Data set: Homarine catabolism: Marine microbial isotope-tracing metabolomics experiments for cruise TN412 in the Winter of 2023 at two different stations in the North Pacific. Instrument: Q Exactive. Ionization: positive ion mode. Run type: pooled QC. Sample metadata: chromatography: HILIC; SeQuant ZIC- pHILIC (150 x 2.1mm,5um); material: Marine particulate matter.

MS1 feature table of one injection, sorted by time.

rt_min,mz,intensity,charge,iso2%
12.95,96.045,3.3e4,-,-
12.95,125.108,3.1e4,-,-
12.97,162.076,2.2e5,1,-
12.97,336.096,1.7e5,1,-
12.97,363.033,1.0e5,-,-
12.97,183.111,3.3e4,-,-
12.98,88.076,2.2e5,-,-
12.98,144.066,1.0e5,-,-
12.98,248.170,3.1e4,-,-
12.98,184.058,2.5e4,-,-
12.98,186.185,2.4e4,-,-
13.01,60.058,4.9e4,-,-
13.01,291.069,3.6e4,-,-
13.03,219.098,4.3e4,-,-
13.03,140.107,3.4e4,-,-
13.03,254.045,2.9e4,-,-
13.05,88.040,8.3e4,-,-
13.05,135.042,5.9e4,-,-
13.05,193.983,5.2e4,-,-
13.05,233.967,4.5e4,-,-
13.05,213.018,4.1e4,-,-
13.05,219.023,2.6e4,-,-
13.05,384.025,2.4e4,-,-
13.06,235.000,5.3e4,-,-
13.06,74.024,4.3e4,-,-
13.06,116.035,4.2e4,-,-
13.06,139.055,3.2e4,-,-
13.06,179.006,3.0e4,-,-
13.08,95.024,5.8e4,-,-
13.09,199.991,8.6e4,-,-
13.09,215.965,2.9e4,-,-
13.11,136.950,4.4e4,-,-
13.11,245.075,2.7e4,-,-
13.12,137.984,8.9e4,-,-
13.12,201.035,4.1e4,-,-
13.12,229.118,3.9e4,-,-
13.14,62.982,1.8e5,-,-
13.14,184.920,3.9e4,-,-
13.14,141.114,3.8e4,-,-
13.19,439.143,6.0e4,-,-
13.19,112.051,4.7e4,-,-
13.19,434.187,2.4e4,-,-
13.20,63.064,2.5e4,-,-
13.22,60.058,3.7e4,-,-
13.23,95.025,6.4e4,-,-
13.23,76.076,5.2e4,-,-
13.23,84.064,4.3e4,-,-
13.23,275.135,2.4e4,-,-
13.25,137.984,8.9e4,-,-
13.25,180.045,4.5e4,-,-
13.25,112.087,3.2e4,-,-
13.25,157.029,2.8e4,-,-
13.26,205.082,3.8e4,-,-
13.28,98.985,7.6e4,-,-
13.28,247.129,6.1e4,-,-
13.28,173.021,4.1e4,-,-
13.30,203.956,6.9e4,-,-
13.30,195.003,5.4e4,-,-
13.30,216.985,3.6e4,-,-
13.30,303.177,2.5e4,-,-
13.31,290.035,3.7e4,-,-
13.34,176.067,2.4e4,-,-
13.38,60.058,3.5e4,-,-
13.38,318.060,3.1e4,-,-
13.39,219.989,3.4e4,-,-
13.41,233.113,8.8e4,-,-
13.41,198.008,3.6e4,-,-
13.41,120.066,2.7e4,-,-
13.41,222.022,2.5e4,-,-
13.42,325.043,4.9e4,-,-
13.44,162.998,6.9e4,-,-
13.44,190.071,4.5e4,-,-
13.44,347.025,3.6e4,-,-
13.44,200.954,3.2e4,-,-
13.44,224.972,3.0e4,-,-
13.44,193.008,2.9e4,-,-
13.44,276.119,2.5e4,-,-
13.46,164.067,1.1e5,-,-
13.46,184.980,9.5e4,-,-
13.47,313.996,4.8e4,-,-
13.49,139.123,4.9e4,-,-
13.49,262.151,4.2e4,-,-
13.49,117.103,2.8e4,-,-
13.50,277.139,3.6e4,-,-
13.50,235.093,2.9e4,-,-
13.52,127.073,4.0e4,-,-
13.52,197.009,2.6e4,-,-
13.54,95.025,6.3e4,-,-
13.54,178.993,5.5e4,-,-
13.54,212.033,5.1e4,-,-
13.54,200.975,3.2e4,-,-
13.55,289.162,2.5e4,-,-
13.57,60.058,4.1e4,-,-
13.58,88.076,2.3e5,-,-
13.58,135.029,5.8e4,-,-
13.58,170.012,3.6e4,-,-
13.60,152.055,1.7e5,-,-
13.60,157.011,1.1e5,-,-
13.60,136.950,4.9e4,-,-
13.60,104.107,3.1e4,-,-
13.60,296.030,2.9e4,-,-
13.60,256.059,2.6e4,-,-
13.60,445.072,2.3e4,-,-
13.62,357.098,3.2e4,-,-
13.62,122.097,2.3e4,-,-
13.63,156.991,3.7e4,-,-
13.65,190.993,3.2e4,-,-
13.66,232.141,9.6e4,-,-
13.66,173.081,2.6e4,-,-
13.68,335.978,3.7e4,-,-
13.70,122.007,6.3e4,-,-
13.71,338.091,2.7e4,-,-
13.74,187.144,2.7e4,-,-
13.76,62.982,1.7e5,-,-
13.77,77.039,3.4e4,-,-
13.77,290.269,3.0e4,-,-
13.77,355.368,2.5e4,-,-
13.81,527.159,3.9e4,-,-
13.82,218.896,6.7e4,-,-
13.82,152.047,4.6e4,-,-
13.84,168.946,5.8e4,-,-
13.84,129.077,3.7e4,-,-
13.84,428.037,2.4e4,-,-
13.84,375.938,2.3e4,-,-
13.85,136.950,4.6e4,-,-
13.85,522.203,3.3e4,-,-
13.85,112.051,2.7e4,-,-
13.85,166.975,2.4e4,-,-
13.87,88.076,2.4e5,-,-
13.87,141.051,5.9e4,-,-
13.87,60.058,5.2e4,-,-
13.87,111.806,2.8e4,-,-
13.87,112.420,2.8e4,-,-
13.88,62.982,1.7e5,-,-
13.90,178.903,5.2e4,-,-
13.95,242.985,3.2e4,-,-
13.96,221.003,5.2e4,-,-
13.99,203.053,1.8e5,1,-
14.01,80.050,5.2e4,-,-
14.01,244.079,3.3e4,-,-
14.01,374.904,2.7e4,-,-
14.06,164.128,4.4e4,-,-
14.07,178.993,8.7e4,-,-
14.07,93.022,6.9e4,-,-
14.07,214.984,2.6e4,-,-
14.07,334.944,2.4e4,-,-
14.10,200.975,4.5e4,-,-
14.12,88.076,2.2e5,-,-
14.12,91.030,3.8e4,-,-
14.13,112.087,2.9e4,-,-
14.21,304.937,3.1e4,-,-
14.23,207.124,6.4e4,-,-
14.23,226.180,3.1e4,-,-
14.24,179.956,4.4e4,-,-
14.24,60.058,3.6e4,-,-
14.26,99.056,6.7e4,-,-
14.26,313.029,6.5e4,-,-
14.28,335.011,4.0e4,-,-
14.28,273.037,3.3e4,-,-
14.28,237.016,2.6e4,-,-
14.29,219.005,6.7e4,-,-
14.31,137.984,1.0e5,-,-
14.32,77.039,3.1e4,-,-
14.34,230.916,4.5e4,-,-
14.35,112.420,2.6e4,-,-
14.37,234.918,1.1e5,-,-
14.37,111.092,1.0e5,-,-
14.37,87.092,7.1e4,-,-
14.37,160.901,6.7e4,-,-
14.37,97.077,6.4e4,-,-
14.37,250.892,5.9e4,-,-
14.37,110.072,4.3e4,-,-
14.37,146.926,3.5e4,-,-
14.37,149.060,2.8e4,-,-
14.37,162.076,2.5e4,-,-
14.39,151.097,2.8e4,-,-
14.39,126.092,2.6e4,-,-
14.40,200.983,3.8e4,-,-
14.40,184.181,3.2e4,-,-
14.42,182.024,3.2e4,-,-
14.43,136.950,4.8e4,-,-
14.45,403.135,7.4e4,1,-
14.45,222.113,2.8e4,-,-
14.48,60.058,4.4e4,-,-
14.48,127.970,3.8e4,-,-
14.50,87.978,3.9e4,-,-
14.51,77.039,3.1e4,-,-
14.51,96.056,2.7e4,-,-
14.53,137.984,7.9e4,-,-
14.53,112.062,5.7e4,-,-
14.56,171.959,4.2e4,-,-
14.59,60.058,4.1e4,-,-
14.61,368.098,5.0e4,-,-
14.64,75.100,5.8e4,-,-
14.64,120.024,4.0e4,-,-
14.65,77.039,3.7e4,-,-
14.65,105.045,2.7e4,-,-
14.67,72.081,1.4e5,-,-
14.67,95.050,1.0e5,-,-
14.67,82.014,4.8e4,-,-
14.67,296.926,3.0e4,-,-
14.68,136.950,6.6e4,-,-
14.68,297.960,3.4e4,-,-
14.68,220.920,2.5e4,-,-
14.70,197.017,3.3e4,-,-
14.75,123.067,3.8e4,-,-
14.75,142.004,2.4e4,-,-
14.76,202.922,1.6e5,-,-
14.76,161.096,5.9e4,-,-
14.76,259.148,5.1e4,-,-
14.76,130.933,4.7e4,-,-
14.76,198.001,4.4e4,-,-
14.76,283.019,2.9e4,-,-
14.76,218.949,2.8e4,-,-
14.78,124.087,1.6e5,-,-
14.79,112.087,3.0e4,-,-
14.79,115.964,2.9e4,-,-
14.81,74.061,9.4e4,-,-
14.81,136.950,5.3e4,-,-
14.81,175.144,3.9e4,-,-
14.82,60.064,1.5e5,-,-
14.82,100.040,2.6e4,-,-
14.84,312.041,1.4e5,-,-
14.84,186.944,5.7e4,-,-
14.84,226.937,2.8e4,-,-
14.84,256.984,2.4e4,-,-
14.86,294.952,1.2e5,-,-
14.86,86.061,1.1e5,-,-
14.86,268.893,6.0e4,-,-
14.86,120.972,5.2e4,-,-
14.86,75.100,5.0e4,-,-
14.86,324.077,4.1e4,-,-
14.86,383.400,3.7e4,-,-
14.86,340.348,2.9e4,-,-
14.86,100.025,2.6e4,-,-
14.87,111.067,4.6e4,-,-
14.87,221.017,2.8e4,-,-
14.87,169.122,2.4e4,-,-
14.87,219.983,2.4e4,-,-
14.89,143.040,1.5e5,-,-
14.89,339.264,4.0e4,-,-
14.89,186.953,3.9e4,-,-
14.89,184.889,2.7e4,-,-
14.90,62.982,1.7e5,-,-
14.90,193.002,3.9e4,-,-
14.90,236.897,3.5e4,-,-
14.92,162.929,1.9e5,-,-
14.92,339.345,1.6e5,-,-
14.92,269.035,1.5e5,-,-
14.92,96.958,1.4e5,-,-
14.92,208.935,5.6e4,-,-
14.92,119.040,5.0e4,-,-
14.92,102.013,3.8e4,-,-
14.92,140.972,3.4e4,-,-
14.92,89.080,2.4e4,-,-
14.93,340.082,2.7e4,-,-
14.93,112.420,2.4e4,-,-
14.95,220.133,5.8e4,-,-
14.95,200.968,3.1e4,-,-
14.95,128.082,2.5e4,-,-
14.98,180.894,7.3e4,-,-
14.98,240.957,6.8e4,-,-
14.98,239.923,6.3e4,-,-
14.98,204.913,4.3e4,-,-
14.98,198.896,3.8e4,-,-
14.98,220.887,2.6e4,-,-
14.98,255.019,2.6e4,-,-
15.00,262.888,2.2e5,-,-
15.00,282.030,7.7e4,-,-
15.00,158.913,7.6e4,-,-
15.00,106.087,4.9e4,-,-
15.00,240.906,4.9e4,-,-
15.00,178.986,4.6e4,-,-
15.00,354.027,4.0e4,-,-
15.01,257.933,7.6e4,-,-
15.01,179.010,3.0e4,-,-
15.03,207.018,3.2e4,-,-
15.03,827.946,3.0e4,-,-
15.04,141.983,3.5e4,-,-
15.04,768.969,3.0e4,-,-
15.04,220.916,2.9e4,-,-
15.06,75.056,1.6e5,-,-
15.06,80.050,6.1e4,-,-
15.06,151.097,2.6e4,-,-
15.06,112.420,2.6e4,-,-
15.09,142.123,2.4e4,-,-
15.10,345.989,1.2e5,-,-
15.10,536.505,1.0e5,-,-
15.10,251.985,8.5e4,-,-
15.10,765.994,8.1e4,-,-
15.10,708.498,6.4e4,1,-
15.10,651.000,5.2e4,-,-
15.10,102.034,3.1e4,-,-
15.12,81.045,6.0e4,-,-
15.12,593.503,4.7e4,-,-
15.12,97.089,4.3e4,-,-
15.12,692.968,3.8e4,-,-
15.12,166.098,3.2e4,-,-
15.12,407.936,2.6e4,-,-
15.12,482.002,2.6e4,-,-
15.13,881.487,1.8e5,1,-
15.13,880.488,1.7e5,-,-
15.13,292.014,1.5e5,-,-
15.13,249.020,1.2e5,-,-
15.13,134.025,9.2e4,-,-
15.13,86.097,8.2e4,-,-
15.13,596.997,6.2e4,-,-
15.13,823.491,5.4e4,-,-
15.13,462.979,5.3e4,-,-
15.13,880.988,4.2e4,1,-
15.13,333.969,3.2e4,-,-
15.13,232.999,3.2e4,-,-
15.15,116.001,1.9e5,-,-
15.15,232.991,1.9e5,-,-
15.15,535.507,1.7e5,-,-
15.15,134.027,1.3e5,-,-
15.15,366.909,9.9e4,-,-
15.15,690.971,9.3e4,-,-
15.15,364.013,9.0e4,-,-
15.15,577.973,8.3e4,-,-
15.15,241.003,7.6e4,-,-
15.15,711.991,6.7e4,-,-
15.15,60.058,5.4e4,-,-
15.15,826.985,4.7e4,-,-
15.15,231.994,4.3e4,-,-
15.15,136.062,3.6e4,-,-
15.15,651.999,3.2e4,-,-
15.15,195.088,2.8e4,-,-
15.15,164.136,2.6e4,-,-
15.15,266.007,2.5e4,-,-
15.15,756.983,2.5e4,-,-
15.15,213.094,2.3e4,-,-
15.16,766.994,5.0e4,-,-
15.18,710.994,4.2e4,-,-
15.19,824.489,4.4e4,-,-
15.19,276.965,2.8e4,-,-
15.22,165.114,2.9e4,-,-
15.24,177.055,5.5e4,-,-
15.24,257.267,3.7e4,-,-
15.32,61.040,2.3e5,-,-
15.33,313.176,2.3e4,-,-
15.37,142.123,2.6e4,-,-
15.43,215.088,4.8e4,-,-
15.51,652.978,4.0e4,1,-
15.53,825.468,3.6e4,1,-
15.53,711.473,3.4e4,-,-
15.54,767.972,4.2e4,1,-
15.54,220.916,3.5e4,-,-
15.56,882.965,2.5e4,-,-
15.56,582.910,2.3e4,-,-
15.57,139.988,7.9e4,-,-
15.57,450.888,7.8e4,-,-
15.57,93.022,7.6e4,-,-
15.57,827.946,5.1e4,1,37
15.57,710.474,3.4e4,-,-
15.59,597.959,8.7e4,-,-
15.59,712.953,6.4e4,-,-
15.59,711.891,4.8e4,-,-
15.59,465.926,3.8e4,-,-
15.59,826.884,3.1e4,-,-
15.61,252.977,1.7e5,-,-
15.61,95.050,1.2e5,-,-
15.61,367.971,8.9e4,-,-
15.61,481.903,7.0e4,-,-
15.61,716.847,3.4e4,-,-
15.61,492.324,2.7e4,-,-
15.61,467.915,2.6e4,-,-
15.62,482.965,6.6e4,-,-
15.64,596.897,5.6e4,-,-
15.64,601.853,3.4e4,-,-
15.66,153.957,4.1e4,-,-
15.67,602.914,3.6e4,-,-
15.69,486.859,5.5e4,-,-
15.69,455.843,5.0e4,-,-
15.69,470.881,2.9e4,-,-
15.70,487.921,4.0e4,-,-
15.70,391.958,2.6e4,-,-
15.72,473.958,3.0e4,-,-
15.72,717.908,2.7e4,-,-
15.73,235.951,7.0e4,-,-
15.73,193.002,4.0e4,-,-
15.75,120.957,2.6e4,-,-
15.76,309.041,1.6e5,-,-
15.76,100.076,1.3e5,-,-
15.76,257.933,1.1e5,-,-
15.76,292.942,9.9e4,-,-
15.76,372.927,5.1e4,-,-
15.76,179.010,3.0e4,-,-
15.76,412.891,2.9e4,-,-
15.83,371.865,5.1e4,-,-
15.83,273.906,2.9e4,-,-
15.85,448.909,2.6e4,-,-
15.88,333.969,2.4e4,-,-
15.89,297.898,8.1e4,-,-
15.89,376.820,2.4e4,-,-
15.91,95.050,1.2e5,-,-
15.91,278.862,9.9e4,-,-
15.91,240.906,6.0e4,-,-
15.91,178.986,5.0e4,-,-
15.92,398.811,3.1e4,-,-
